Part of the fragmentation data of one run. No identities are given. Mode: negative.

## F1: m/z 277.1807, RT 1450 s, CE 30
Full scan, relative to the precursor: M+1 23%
- 59.014	252
- 89.101	163
- 115.979	180
- 277.183	1000

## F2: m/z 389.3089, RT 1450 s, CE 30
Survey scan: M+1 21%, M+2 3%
- 59.014	1000
- 61.988	22
- 143.991	51

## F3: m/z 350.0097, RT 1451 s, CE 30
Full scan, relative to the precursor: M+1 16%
- 59.014	413
- 74.906	141
- 121.029	1000
- 326.755	139

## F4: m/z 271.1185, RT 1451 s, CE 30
- 55.681	1000
- 73.282	931
- 76.993	941
- 98.207	970

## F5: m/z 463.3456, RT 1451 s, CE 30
- 59.014	239
- 59.071	115
- 178.033	126
- 217.003	124
- 217.218	97
- 283.265	1000
- 286.750	103

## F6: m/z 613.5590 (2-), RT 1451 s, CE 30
- 133.075	228
- 141.017	359
- 167.574	226
- 203.033	426
- 273.522	221
- 283.265	1000
- 284.404	227
- 543.172	240
- 718.603	216
- 866.946	222
- 1137.764	245

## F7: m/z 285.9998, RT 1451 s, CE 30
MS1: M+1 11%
- 59.014	1000
- 72.090	89
- 225.979	118

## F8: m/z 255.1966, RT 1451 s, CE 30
- 255.204	24
- 255.233	1000

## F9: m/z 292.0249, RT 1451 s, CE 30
- 59.014	875
- 61.989	1000
- 106.884	221
- 183.213	251
- 193.160	341
- 248.203	918

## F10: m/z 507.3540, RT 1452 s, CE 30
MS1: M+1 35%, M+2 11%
- 59.014	1000
- 114.672	227
- 146.966	247
- 191.381	231
- 204.462	219
- 333.584	222

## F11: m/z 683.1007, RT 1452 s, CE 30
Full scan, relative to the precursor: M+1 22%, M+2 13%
- 75.682	766
- 126.270	830
- 131.711	659
- 146.966	1000
- 180.797	655
- 263.380	742

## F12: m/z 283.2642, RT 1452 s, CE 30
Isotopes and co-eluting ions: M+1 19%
- 283.183	7
- 283.264	1000
- 283.347	7

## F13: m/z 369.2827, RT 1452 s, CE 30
- 59.014	724
- 61.988	494
- 99.008	379
- 185.778	230
- 265.290	203
- 369.281	1000

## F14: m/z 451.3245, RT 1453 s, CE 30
- 59.014	41
- 61.988	132
- 119.947	47
- 121.029	1000
- 141.017	81
- 143.991	77
- 146.966	133
- 206.007	108

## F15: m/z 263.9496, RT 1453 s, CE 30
- 54.630	860
- 71.878	854
- 79.324	851
- 238.355	1000

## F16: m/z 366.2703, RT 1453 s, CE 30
- 61.988	174
- 119.947	492
- 121.029	1000
- 143.991	141
- 153.803	119
- 203.033	418
- 284.268	505

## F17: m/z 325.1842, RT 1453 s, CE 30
- 100.750	261
- 101.196	284
- 128.274	323
- 290.531	263
- 325.185	1000

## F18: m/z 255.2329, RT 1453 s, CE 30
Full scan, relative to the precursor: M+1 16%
- 255.162	7
- 255.204	28
- 255.233	1000
- 255.304	7

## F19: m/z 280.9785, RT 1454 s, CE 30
- 116.973	1000
- 128.873	176
- 189.169	175

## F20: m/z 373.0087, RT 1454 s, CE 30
- 59.014	205
- 61.988	1000
- 89.959	197
- 104.927	185
- 127.001	443
- 141.016	283

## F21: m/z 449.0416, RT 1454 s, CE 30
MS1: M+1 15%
- 115.059	184
- 121.030	582
- 129.911	185
- 132.887	166
- 141.017	381
- 167.037	172
- 203.033	1000

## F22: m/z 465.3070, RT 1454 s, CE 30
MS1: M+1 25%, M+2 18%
- 59.014	1000
- 85.348	124
- 129.214	144
- 190.396	127
- 207.614	133
- 217.125	147
- 405.287	366

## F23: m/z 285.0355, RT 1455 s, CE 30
- 59.014	172
- 98.879	40
- 121.029	1000
- 141.016	68
- 203.034	291
- 261.244	37

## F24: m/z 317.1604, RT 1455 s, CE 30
- 52.697	233
- 52.992	196
- 53.130	250
- 59.014	1000
- 69.421	216
- 117.784	253
- 197.359	202
- 235.975	442

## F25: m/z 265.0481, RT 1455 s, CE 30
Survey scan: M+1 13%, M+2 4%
- 56.994	91
- 57.488	89
- 78.390	89
- 121.029	1000
- 200.317	80

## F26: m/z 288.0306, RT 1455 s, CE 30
- 59.014	1000
- 185.963	54
- 203.973	112
- 227.973	152
- 228.981	36

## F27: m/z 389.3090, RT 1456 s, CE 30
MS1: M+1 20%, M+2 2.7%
- 59.014	1000
- 61.988	23
- 143.991	53

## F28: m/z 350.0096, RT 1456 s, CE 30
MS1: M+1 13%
- 59.014	695
- 121.030	1000
- 194.990	228
- 337.152	219

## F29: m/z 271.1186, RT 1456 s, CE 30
- 100.548	906
- 115.421	881
- 153.593	928
- 164.034	1000

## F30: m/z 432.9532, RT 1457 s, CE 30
- 59.014	418
- 93.883	308
- 244.977	1000
- 270.198	346

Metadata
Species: Caenorhabditis elegans
MS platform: Thermo Orbitrap ID-X Tribrid
Study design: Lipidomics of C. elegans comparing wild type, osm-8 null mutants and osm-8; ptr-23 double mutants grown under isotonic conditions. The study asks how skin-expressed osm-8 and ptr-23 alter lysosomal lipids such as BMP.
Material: whole worms (day 1 adults)
Time: day 1 adult
Genotype: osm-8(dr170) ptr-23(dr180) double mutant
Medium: NGM plates with OP50, 51 mM NaCl
Method: negative mode lipidomics, C18
Dataset: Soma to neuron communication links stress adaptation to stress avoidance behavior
